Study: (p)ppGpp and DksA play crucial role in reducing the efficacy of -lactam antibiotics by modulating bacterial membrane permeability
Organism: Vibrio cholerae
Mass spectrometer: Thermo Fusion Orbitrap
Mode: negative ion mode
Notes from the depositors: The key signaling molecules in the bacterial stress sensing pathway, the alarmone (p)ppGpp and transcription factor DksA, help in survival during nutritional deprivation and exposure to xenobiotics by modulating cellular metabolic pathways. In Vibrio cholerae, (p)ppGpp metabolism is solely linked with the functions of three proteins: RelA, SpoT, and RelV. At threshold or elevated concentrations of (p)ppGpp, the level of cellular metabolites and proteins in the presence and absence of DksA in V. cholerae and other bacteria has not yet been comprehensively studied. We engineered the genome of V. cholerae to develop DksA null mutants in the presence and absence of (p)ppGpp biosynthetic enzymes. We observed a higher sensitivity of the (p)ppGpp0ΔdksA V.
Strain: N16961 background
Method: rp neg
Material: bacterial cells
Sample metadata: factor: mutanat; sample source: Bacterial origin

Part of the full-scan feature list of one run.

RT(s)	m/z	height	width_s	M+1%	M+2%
520	367.9067	7.2e3	71	-	-
520	370.8868	6.9e3	16	-	-
522	242.9862	3.2e4	30	-	-
522	369.0355	3.0e4	53	-	-
522	395.9088	2.6e4	165	-	-
522	394.8910	2.4e4	259	-	-
522	269.0020	2.4e4	66	-	-
522	348.9933	2.3e4	64	-	-
522	543.2133	1.7e4	60	-	-
522	263.0121	1.5e4	50	-	-
522	91.0142	1.5e4	12	-	-
522	300.9024	1.5e4	107	-	-
522	265.0108	1.4e4	52	-	-
522	90.9954	1.1e4	59	-	-
522	444.8913	9.6e3	64	-	-
522	357.9946	9.6e3	23	-	-
522	328.9868	9.1e3	34	-	-
522	345.0180	9.1e3	43	-	-
522	301.0482	8.2e3	44	-	-
524	339.0088	3.5e4	41	-	-
524	289.0080	3.4e4	55	-	-
524	260.9967	2.8e4	39	-	-
524	286.9762	2.4e4	21	-	-
524	294.9987	2.1e4	28	-	-
524	218.9887	1.9e4	21	-	-
524	325.0133	1.8e4	25	-	-
524	463.0213	1.8e4	80	-	-
524	232.9148	1.6e4	135	-	-
524	605.8883	1.5e4	52	-	-
524	359.9989	1.5e4	27	-	-
524	313.0121	1.2e4	48	-	-
524	300.9686	1.1e4	11	-	-
524	342.0024	1.1e4	25	-	-
524	148.9496	9.8e3	140	-	-
524	159.0073	7.7e3	110	-	-
524	227.9668	7.7e3	18	-	-
526	311.0133	2.8e4	30	-	-
526	252.9907	2.4e4	59	-	-
526	202.9937	2.2e4	30	-	-
526	255.9220	2.0e4	124	-	-
526	312.9915	1.3e4	25	-	-
526	396.9945	1.2e4	37	-	-
526	347.0338	9.3e3	46	-	-
526	277.0102	6.6e3	21	-	-
527	757.1691	3.2e4	14	40	-
527	292.9870	2.8e4	30	-	-
527	216.9372	1.1e4	76	-	-
527	483.0287	7.7e3	14	-	-
527	188.9980	6.7e3	9	-	-
529	327.9874	3.8e4	12	-	-
529	354.9837	3.3e4	44	-	-
529	327.9213	2.2e4	186	-	-
529	92.9278	1.6e4	85	-	-
529	298.9965	1.5e4	59	-	-
529	285.0168	1.3e4	62	-	-
529	403.9994	1.2e4	14	-	-
529	200.9980	1.0e4	67	-	-
529	304.9141	9.9e3	103	-	-
529	378.9838	9.4e3	20	-	-
529	329.0232	8.8e3	43	-	-
529	225.0156	8.5e3	51	-	-
529	212.9982	8.4e3	21	-	-
531	514.8935	2.7e4	146	-	-
531	413.0256	1.4e4	60	-	-
531	445.0317	1.3e4	41	-	-
531	224.9793	1.2e4	12	-	-
531	545.2293	7.3e3	21	-	-
533	374.9067	3.1e4	121	-	-
533	324.9931	2.8e4	48	-	-
533	223.0970	2.7e4	11	-	-
533	327.0050	2.3e4	32	-	-
533	510.8815	1.6e4	82	-	-
533	296.8905	1.5e4	85	-	-
533	436.8772	1.4e4	75	-	-
533	363.0089	1.4e4	44	-	-
533	385.8800	1.2e4	82	-	-
533	369.0193	9.8e3	37	-	-
534	329.0038	3.8e4	34	-	-
534	520.9104	3.2e4	103	-	-
534	274.9924	3.1e4	32	-	-
534	469.9131	2.9e4	139	-	-
534	94.9948	2.0e4	61	-	-
534	255.0062	1.9e4	62	-	-
534	254.9863	1.9e4	36	-	-
534	235.0001	1.4e4	62	-	-
534	418.9160	1.3e4	108	-	-
534	229.0094	1.1e4	27	-	-
534	197.0031	1.1e4	11	-	-
534	406.0207	9.2e3	18	-	-
534	214.9942	9.0e3	75	-	-
534	572.8522	8.6e3	76	-	-
536	268.9859	3.5e4	27	-	-
536	362.9411	3.2e4	109	-	-
536	415.0213	2.7e4	55	-	-
536	250.9950	2.6e4	59	-	-
536	267.0063	2.5e4	52	-	-
536	322.9773	2.5e4	30	-	-
536	243.9563	2.0e4	174	-	-
536	317.0230	1.9e4	55	-	-
536	349.0293	1.4e4	53	-	-
